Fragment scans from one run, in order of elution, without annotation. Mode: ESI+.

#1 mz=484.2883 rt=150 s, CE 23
strong, 33-100%: 337.126, 355.137. medium, 8-33%: 484.288, 149.060. weak, 0-8%: 393.190, 117.091, 365.213, 396.661, 205.123, 386.683, 214.193, 270.799, 358.921, 308.012, 167.071, 433.368.

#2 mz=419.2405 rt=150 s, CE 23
strong, 33-100%: 419.240.

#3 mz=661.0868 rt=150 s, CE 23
strong, 33-100%: 661.086. weak, 0-8%: 633.090, 82.945, 103.075, 161.117, 589.066.

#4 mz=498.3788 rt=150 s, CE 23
strong, 33-100%: 351.144, 471.108, 337.128, 78.066, 346.405, 83.005, 60.928.

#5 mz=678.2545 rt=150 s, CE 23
strong, 33-100%: 102.128, 83.037, 285.969, 575.166, 173.051, 81.004.

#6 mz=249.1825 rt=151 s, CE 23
strong, 33-100%: 249.183. weak, 0-8%: 231.175, 198.992, 67.946, 79.018, 238.216.

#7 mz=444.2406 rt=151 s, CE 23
strong, 33-100%: 444.240. weak, 0-8%: 137.776, 258.597, 267.897, 73.589, 70.342, 100.774, 57.802, 129.138.

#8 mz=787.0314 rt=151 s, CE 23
strong, 33-100%: 599.115, 770.180, 769.178. medium, 8-33%: 193.050, 210.906. weak, 0-8%: 524.551, 121.060, 527.613, 604.686, 210.998, 616.083, 413.098, 299.243, 255.117, 120.047.

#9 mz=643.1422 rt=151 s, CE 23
strong, 33-100%: 643.141.

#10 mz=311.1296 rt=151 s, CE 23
strong, 33-100%: 107.049, 311.130. medium, 8-33%: 149.060. weak, 0-8%: 121.065, 83.049, 237.112.

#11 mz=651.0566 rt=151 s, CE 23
strong, 33-100%: 651.057. weak, 0-8%: 220.775, 103.113, 448.660, 171.133.

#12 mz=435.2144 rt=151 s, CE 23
strong, 33-100%: 280.193, 196.981, 91.875, 63.893, 95.965.

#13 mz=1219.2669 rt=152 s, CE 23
strong, 33-100%: 599.115, 643.140. medium, 8-33%: 600.119. weak, 0-8%: 601.121, 436.894, 716.627, 521.190, 190.922, 178.907, 220.779, 126.890.

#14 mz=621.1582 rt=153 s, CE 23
strong, 33-100%: 621.159. medium, 8-33%: 577.133. weak, 0-8%: 193.049, 149.023, 237.076.

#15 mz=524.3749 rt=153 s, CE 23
strong, 33-100%: 315.892, 154.094, 69.928, 78.998.

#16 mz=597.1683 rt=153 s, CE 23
strong, 33-100%: 580.143. weak, 0-8%: 579.140, 433.718, 528.267, 297.974.

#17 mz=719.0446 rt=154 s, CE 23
strong, 33-100%: 599.115. weak, 0-8%: 142.939, 103.075, 719.044, 661.087.

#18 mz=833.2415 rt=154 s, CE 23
strong, 33-100%: 816.212, 355.070, 356.070. medium, 8-33%: 599.117, 299.062, 815.205, 239.095. weak, 0-8%: 194.053, 555.338, 398.382, 203.206, 327.347, 325.837, 515.387, 214.839, 209.239.

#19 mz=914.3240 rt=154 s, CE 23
strong, 33-100%: 102.128. medium, 8-33%: 599.116. weak, 0-8%: 401.031, 541.824, 860.793, 295.183, 246.201.

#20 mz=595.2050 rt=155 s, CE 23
strong, 33-100%: 578.137. weak, 0-8%: 577.135.

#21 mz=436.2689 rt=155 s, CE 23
strong, 33-100%: 125.054, 67.957, 411.425, 136.043, 358.121, 260.166, 70.048.

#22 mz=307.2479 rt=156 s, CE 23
strong, 33-100%: 61.954, 241.276, 216.883, 63.017.

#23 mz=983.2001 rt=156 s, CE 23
strong, 33-100%: 599.116. medium, 8-33%: 407.074, 600.119. weak, 0-8%: 164.886, 825.942, 628.524, 348.900, 127.954, 211.103.

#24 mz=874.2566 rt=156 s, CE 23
strong, 33-100%: 857.229. medium, 8-33%: 599.117, 193.049. weak, 0-8%: 281.102, 237.076, 813.204, 769.174, 858.237, 385.090, 236.899, 144.817, 281.325, 166.897, 287.979, 229.032.

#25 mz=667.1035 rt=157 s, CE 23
strong, 33-100%: 599.115. medium, 8-33%: 90.977. weak, 0-8%: 336.212, 414.046, 327.759, 180.997, 77.997, 129.020.

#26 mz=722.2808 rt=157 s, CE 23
strong, 33-100%: 600.118, 203.085. medium, 8-33%: 602.128, 599.118, 79.977, 601.121, 477.948, 553.405, 621.545, 168.982, 196.868.

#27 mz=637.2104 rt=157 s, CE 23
strong, 33-100%: 621.160. medium, 8-33%: 481.857, 330.879, 85.105, 581.579, 67.089, 120.025.

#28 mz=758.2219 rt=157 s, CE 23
strong, 33-100%: 299.062, 503.107, 429.088, 355.070, 415.036, 359.029, 281.051. medium, 8-33%: 239.095, 221.085, 341.018, 167.056, 149.045. weak, 0-8%: 225.042, 295.103, 300.061, 301.314, 489.052, 330.275, 369.122, 297.296, 472.834, 119.907.

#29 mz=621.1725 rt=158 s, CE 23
strong, 33-100%: 577.133, 193.049. medium, 8-33%: 149.023, 237.076.

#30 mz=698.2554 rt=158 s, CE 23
strong, 33-100%: 295.103, 369.122, 221.085, 225.043. medium, 8-33%: 239.095, 191.796, 386.906, 676.953, 311.286, 144.163, 690.760, 108.998.

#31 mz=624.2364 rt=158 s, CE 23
strong, 33-100%: 295.103, 369.122, 220.098, 598.787, 147.891, 514.074, 325.059, 239.095, 238.977, 133.097.

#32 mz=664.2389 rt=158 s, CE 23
strong, 33-100%: 395.477, 141.887, 498.138, 588.795, 263.247, 115.999, 120.142, 237.824.

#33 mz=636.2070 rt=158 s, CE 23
strong, 33-100%: 430.359, 73.968, 93.039, 420.924, 529.282, 304.703, 521.918.

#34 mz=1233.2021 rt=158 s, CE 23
strong, 33-100%: 599.115. medium, 8-33%: 600.118. weak, 0-8%: 601.126, 657.076, 1198.298, 692.886, 365.140, 542.469, 317.382.

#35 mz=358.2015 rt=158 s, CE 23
strong, 33-100%: 121.153.

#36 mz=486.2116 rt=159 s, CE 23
strong, 33-100%: 99.871, 101.531, 91.336, 79.456, 115.594, 298.651, 72.184, 147.638, 109.536, 65.095, 175.430, 137.240, 59.175.

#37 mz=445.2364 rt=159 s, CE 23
strong, 33-100%: 445.237. weak, 0-8%: 359.028, 352.301, 341.994, 105.130, 183.998, 183.857, 408.370, 381.347, 106.124.

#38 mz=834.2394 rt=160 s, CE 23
strong, 33-100%: 355.070, 817.214, 599.117, 356.070, 357.069, 299.062. medium, 8-33%: 239.095, 600.119, 610.407, 431.084, 743.220, 300.062, 244.100, 134.049.

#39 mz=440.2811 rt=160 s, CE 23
strong, 33-100%: 311.130. medium, 8-33%: 440.281. weak, 0-8%: 310.133, 149.060.

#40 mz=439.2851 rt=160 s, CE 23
strong, 33-100%: 310.133. medium, 8-33%: 311.130, 439.284. weak, 0-8%: 424.952, 149.060, 233.824, 123.067, 152.066, 258.155, 267.125, 86.934, 116.885.

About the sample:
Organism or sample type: Homo sapiens
Instrument: Thermo Orbitrap Exploris 240
Strain: HFF-hTERT fibroblasts
Treatment: mock infection
Time: 24 hours post infection
Material: cultured fibroblast cells
Sample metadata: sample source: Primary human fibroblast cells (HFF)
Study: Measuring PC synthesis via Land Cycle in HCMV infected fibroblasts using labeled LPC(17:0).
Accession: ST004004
